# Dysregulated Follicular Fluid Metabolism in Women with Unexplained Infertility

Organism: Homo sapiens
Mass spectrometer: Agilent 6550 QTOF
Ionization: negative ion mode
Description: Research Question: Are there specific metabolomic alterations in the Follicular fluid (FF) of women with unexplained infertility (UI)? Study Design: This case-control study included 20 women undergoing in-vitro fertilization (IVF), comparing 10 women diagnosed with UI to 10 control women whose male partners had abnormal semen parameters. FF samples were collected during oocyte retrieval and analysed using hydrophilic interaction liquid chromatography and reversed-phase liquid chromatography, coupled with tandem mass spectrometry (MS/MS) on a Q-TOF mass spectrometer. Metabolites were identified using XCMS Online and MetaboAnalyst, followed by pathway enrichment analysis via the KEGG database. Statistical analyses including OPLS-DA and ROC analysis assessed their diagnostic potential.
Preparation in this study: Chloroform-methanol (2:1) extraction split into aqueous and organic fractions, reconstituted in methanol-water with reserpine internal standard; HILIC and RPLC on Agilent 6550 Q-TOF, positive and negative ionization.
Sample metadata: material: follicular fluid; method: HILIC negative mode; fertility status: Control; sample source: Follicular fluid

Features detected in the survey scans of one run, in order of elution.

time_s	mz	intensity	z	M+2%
984	211.9289	1.3e3	-	-
984	236.9947	1.0e3	-	-
984	190.0143	1.0e3	-	-
984	231.0040	1.0e3	-	-
984	207.0030	9.6e2	-	-
984	266.1461	8.2e2	-	-
984	303.0517	7.6e2	-	-
984	122.0242	6.3e2	-	-
984	185.0069	6.0e2	-	-
984	310.9986	5.8e2	-	-
984	329.0030	5.1e2	-	-
986	194.0435	1.2e3	-	-
986	142.0649	1.1e3	-	-
986	224.9950	1.1e3	-	-
986	155.9453	1.0e3	-	-
986	164.9976	1.0e3	-	-
986	188.9976	8.7e2	-	-
986	166.9933	8.3e2	-	-
986	268.9949	8.0e2	-	-
986	220.9818	7.7e2	-	-
986	341.9949	7.3e2	-	-
986	355.0107	7.0e2	-	-
986	334.9980	6.8e2	-	-
986	319.0007	6.5e2	-	-
986	136.9357	6.3e2	-	-
986	112.0058	4.0e2	-	-
989	283.0637	9.8e2	-	-
989	180.9883	9.1e2	-	-
989	310.9012	8.6e2	-	-
989	140.9939	8.5e2	-	-
989	262.9936	8.4e2	-	-
989	306.9998	7.4e2	-	-
989	257.0036	6.6e2	-	-
989	254.0246	6.3e2	-	-
989	154.8682	6.2e2	-	-
989	277.0492	5.3e2	-	-
989	366.8836	5.1e2	-	-
989	149.0039	4.9e2	-	-
989	238.0503	4.5e2	-	-
989	144.0437	3.8e2	-	-
991	356.9938	1.2e3	-	-
991	276.0484	1.2e3	-	-
991	287.0707	9.8e2	-	-
991	268.9007	9.4e2	-	-
991	173.9568	9.2e2	-	-
991	150.0289	8.5e2	-	-
991	171.0177	7.2e2	-	-
991	199.9530	7.1e2	-	-
991	170.0120	7.0e2	-	-
991	270.8984	6.9e2	-	-
991	370.8668	5.0e2	-	-
991	104.9581	4.8e2	-	-
991	402.9968	4.7e2	-	-
995	197.9560	1.2e3	-	-
995	260.9154	1.1e3	-	-
995	182.9858	7.2e2	-	-
995	152.0345	3.7e2	-	-
997	314.9039	1.2e3	-	-
997	336.8965	9.6e2	-	-
997	177.9013	7.8e2	-	-
997	148.9490	7.7e2	-	-
997	311.9094	6.3e2	-	-
997	313.9029	4.0e2	-	-
997	351.0081	3.5e2	-	-
997	202.0530	3.5e2	-	-
999	157.8603	7.5e2	-	-
999	138.0159	3.1e2	-	-
1002	256.8206	1.1e3	-	-
1002	169.0107	9.5e2	-	-
1002	373.9012	7.7e2	-	-
1002	335.9262	6.6e2	-	-
1002	337.9248	6.1e2	-	-
1002	380.9026	6.0e2	-	-
1002	196.8753	5.2e2	-	-
1006	371.9057	9.3e2	-	-
1006	178.9470	8.1e2	-	-
1008	400.9990	1.1e3	-	-
1008	167.8313	8.8e2	-	-
1008	120.9360	8.6e2	-	-
1008	304.9135	6.6e2	-	-
1008	400.0033	5.3e2	-	-
1010	329.9233	5.5e2	-	-
1010	198.8880	3.3e2	-	-
1012	146.9598	1.1e3	-	-
1014	202.7997	3.9e2	-	-
1015	257.0693	6.3e2	-	-
1021	146.0231	5.3e2	-	-
1025	177.0405	8.7e2	-	-
1028	156.9282	1.0e3	-	-
1028	144.9026	8.6e2	-	-
1028	337.9246	4.7e2	-	-
1028	299.9511	4.1e2	-	-
1028	121.0262	4.1e2	-	-
1029	258.8173	1.1e3	-	-
1029	448.5523	8.2e2	-	-
1029	302.7012	7.6e2	-	-
1029	114.9373	7.6e2	-	-
1029	196.8577	7.2e2	-	-
1029	158.9268	6.9e2	-	-
1029	180.8604	6.8e2	-	-
1029	100.9127	6.6e2	-	-
1029	102.9095	5.7e2	-	-
1029	148.8970	5.3e2	-	-
1029	272.8990	5.3e2	-	-
1029	148.9462	3.0e2	-	-
1030	198.9221	8.1e2	-	-
1030	312.6873	8.1e2	-	-
1030	190.8897	7.1e2	-	-
1030	438.5638	7.0e2	-	-
1030	208.9098	4.4e2	-	-
1030	198.8565	3.6e2	-	-
1032	194.8639	1.2e3	-	-
1032	371.9034	8.2e2	-	-
1032	112.9378	6.7e2	-	-
1033	253.8248	1.1e3	-	-
1033	119.9144	3.0e2	-	-
1035	141.8687	6.0e2	-	-
1035	242.8106	4.1e2	-	-
1037	146.9004	6.2e2	-	-
1037	132.9951	4.6e2	-	-
1037	140.8656	4.1e2	-	-
1037	127.0396	4.0e2	-	-
1037	256.9529	3.0e2	-	-
1039	150.8609	7.2e2	-	-
1039	201.8331	5.3e2	-	-
1039	136.9117	4.8e2	-	-
1039	265.8482	2.8e2	-	-
1040	202.8017	5.2e2	-	-
1040	158.9075	4.5e2	-	-
1041	256.8189	1.1e3	-	-
1041	143.8864	5.5e2	-	-
1041	179.8413	4.6e2	-	-
1041	208.9127	3.8e2	-	-
1043	217.8488	1.2e3	-	-
1043	257.0676	9.9e2	-	-
1043	146.9372	5.9e2	-	-
1043	261.8883	3.0e2	-	-
1044	222.8431	1.1e3	-	-
1044	152.9779	7.9e2	-	-
1044	335.9270	5.9e2	-	-
1044	188.8595	5.9e2	-	-
1046	222.8393	1.2e3	-	-
1049	143.8644	4.2e2	-	-
1049	190.9258	3.1e2	-	-
1051	218.8070	9.1e2	-	-
1051	228.9569	7.8e2	-	-
1051	230.8440	6.4e2	-	-
1051	260.8149	4.1e2	-	-
1052	249.0339	9.9e2	-	-
1052	200.8008	7.8e2	-	-
1054	203.8314	4.0e2	-	-
1056	256.9473	3.8e2	-	-
1056	179.8414	3.5e2	-	-
1057	193.0524	7.1e2	-	-
1057	183.9105	3.4e2	-	-
1059	138.9184	6.3e2	-	-
1059	171.0180	5.7e2	-	-
1059	200.9194	5.2e2	-	-
1059	248.0426	4.5e2	-	-
1059	291.0319	4.0e2	-	-
1061	114.9872	4.5e2	-	-
1061	194.8666	4.2e2	-	-
1063	280.9331	6.5e2	-	-
1063	218.8039	6.1e2	-	-
1063	264.7784	3.3e2	-	-
1066	116.9269	8.6e2	-	-
1066	154.9572	6.6e2	-	-
1066	177.0354	6.3e2	-	-
1066	232.8385	3.8e2	-	-
1066	337.9236	2.9e2	-	-
1067	256.8206	1.2e3	-	-
1067	150.9814	4.3e2	-	-
1067	263.8524	3.5e2	-	-
1067	262.9201	3.0e2	-	-
1068	208.8659	1.0e3	-	-
1068	198.9512	4.6e2	-	-
1070	306.9353	1.0e3	-	-
1070	123.0075	5.9e2	-	-
1070	262.7820	5.7e2	-	-
1070	255.2320	5.2e2	-	-
1070	150.8848	3.6e2	-	-
1073	220.8092	7.4e2	-	-
1073	343.9950	2.6e2	-	-
1075	136.9113	6.3e2	-	-
1075	330.9203	4.2e2	-	-
1075	192.8875	3.4e2	-	-
1076	134.8926	8.8e2	-	-
1078	280.9366	9.0e2	-	-
1078	246.9261	5.3e2	-	-
1078	170.9866	3.3e2	-	-
1078	301.8842	3.2e2	-	-
1079	222.8428	1.1e3	-	-
1079	228.9592	1.1e3	-	-
1079	260.9307	7.9e2	-	-
1079	194.8630	5.2e2	-	-
1080	217.8470	1.2e3	-	-
1080	256.7698	4.8e2	-	-
1082	257.0694	9.9e2	-	-
1082	258.8163	9.3e2	-	-
1082	136.8703	8.0e2	-	-
